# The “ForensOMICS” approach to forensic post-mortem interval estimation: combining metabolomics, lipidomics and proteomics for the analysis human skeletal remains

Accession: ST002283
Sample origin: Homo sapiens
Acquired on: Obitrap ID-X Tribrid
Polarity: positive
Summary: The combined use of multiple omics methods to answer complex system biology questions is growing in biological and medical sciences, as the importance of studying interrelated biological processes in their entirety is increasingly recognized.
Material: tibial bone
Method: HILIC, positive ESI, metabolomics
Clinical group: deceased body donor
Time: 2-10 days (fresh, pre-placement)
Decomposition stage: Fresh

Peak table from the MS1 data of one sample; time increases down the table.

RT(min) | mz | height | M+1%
2.45 | 581.701 | 7.5e4 | -
2.45 | 551.880 | 6.1e4 | -
2.45 | 127.050 | 4.9e4 | -
2.46 | 134.060 | 1.5e5 | -
2.46 | 552.130 | 8.6e4 | -
2.46 | 308.221 | 5.1e4 | -
2.47 | 729.828 | 3.1e5 | 124
2.47 | 581.151 | 2.8e5 | -
2.47 | 172.096 | 2.0e5 | -
2.47 | 580.900 | 1.8e5 | 65
2.47 | 768.523 | 1.7e5 | 148
2.47 | 745.172 | 1.6e5 | -
2.47 | 591.907 | 1.5e5 | -
2.47 | 508.659 | 1.4e5 | -
2.47 | 538.010 | 1.1e5 | -
2.47 | 469.360 | 1.0e5 | -
2.47 | 562.886 | 9.8e4 | -
2.47 | 257.980 | 9.7e4 | -
2.47 | 602.913 | 9.5e4 | -
2.47 | 754.850 | 9.5e4 | -
2.47 | 599.880 | 8.1e4 | -
2.47 | 581.653 | 8.0e4 | -
2.47 | 574.143 | 7.9e4 | -
2.47 | 123.116 | 7.3e4 | -
2.47 | 539.717 | 6.8e4 | -
2.47 | 608.096 | 5.1e4 | -
2.47 | 377.326 | 5.0e4 | -
2.47 | 965.715 | 4.8e4 | -
2.48 | 783.198 | 1.5e5 | 113
2.48 | 744.503 | 1.4e5 | 166
2.48 | 592.158 | 1.3e5 | -
2.48 | 745.507 | 1.1e5 | -
2.48 | 170.117 | 1.0e5 | -
2.48 | 563.137 | 1.0e5 | -
2.48 | 797.873 | 9.8e4 | 110
2.49 | 340.196 | 1.6e5 | -
2.49 | 328.247 | 9.4e4 | -
2.49 | 364.186 | 6.5e4 | -
2.49 | 573.892 | 5.7e4 | -
2.50 | 346.258 | 1.6e5 | -
2.50 | 759.179 | 1.0e5 | 133
2.50 | 368.241 | 8.7e4 | -
2.50 | 324.201 | 7.1e4 | -
2.50 | 812.883 | 6.5e4 | -
2.50 | 774.523 | 6.1e4 | -
2.50 | 622.397 | 5.7e4 | -
2.50 | 210.110 | 5.3e4 | -
2.51 | 614.170 | 7.9e4 | -
2.51 | 613.920 | 7.8e4 | -
2.51 | 788.864 | 6.9e4 | -
2.51 | 585.150 | 6.8e4 | -
2.51 | 459.285 | 5.4e4 | -
2.51 | 443.339 | 5.1e4 | -
2.51 | 333.253 | 5.0e4 | -
2.52 | 108.055 | 6.5e4 | -
2.53 | 209.138 | 2.0e5 | -
2.53 | 653.927 | 1.1e5 | -
2.53 | 596.157 | 9.1e4 | -
2.53 | 572.932 | 7.6e4 | -
2.53 | 182.092 | 6.5e4 | -
2.53 | 328.196 | 6.0e4 | -
2.53 | 888.611 | 5.9e4 | -
2.53 | 231.120 | 5.9e4 | -
2.53 | 609.901 | 5.2e4 | -
2.54 | 638.470 | 3.6e5 | -
2.54 | 535.901 | 2.1e5 | -
2.54 | 876.659 | 1.4e5 | -
2.54 | 721.505 | 1.1e5 | -
2.54 | 660.985 | 1.1e5 | -
2.54 | 631.412 | 1.1e5 | 80
2.54 | 705.011 | 1.1e5 | -
2.54 | 612.503 | 9.2e4 | -
2.54 | 656.529 | 8.8e4 | -
2.54 | 416.249 | 8.7e4 | -
2.54 | 570.456 | 8.7e4 | -
2.54 | 327.381 | 8.5e4 | -
2.54 | 708.510 | 8.5e4 | 56
2.54 | 773.616 | 7.5e4 | -
2.54 | 594.945 | 7.4e4 | -
2.54 | 668.982 | 7.3e4 | -
2.54 | 540.446 | 7.3e4 | -
2.54 | 372.223 | 6.5e4 | -
2.54 | 688.433 | 5.9e4 | -
2.54 | 452.394 | 5.8e4 | -
2.54 | 666.422 | 5.7e4 | -
2.54 | 827.557 | 5.7e4 | -
2.54 | 607.163 | 5.1e4 | -
2.54 | 841.522 | 4.9e4 | -
2.55 | 711.467 | 7.2e4 | -
2.56 | 653.425 | 1.6e5 | -
2.56 | 238.164 | 9.6e4 | -
2.57 | 338.193 | 1.8e5 | -
2.58 | 241.989 | 2.3e5 | -
2.59 | 514.009 | 3.7e5 | -
2.59 | 763.490 | 3.7e5 | 50
2.59 | 719.464 | 3.5e5 | 82
2.59 | 240.159 | 3.4e5 | -
2.59 | 741.979 | 3.2e5 | -
2.59 | 318.227 | 3.1e5 | -
2.59 | 948.717 | 2.8e5 | -
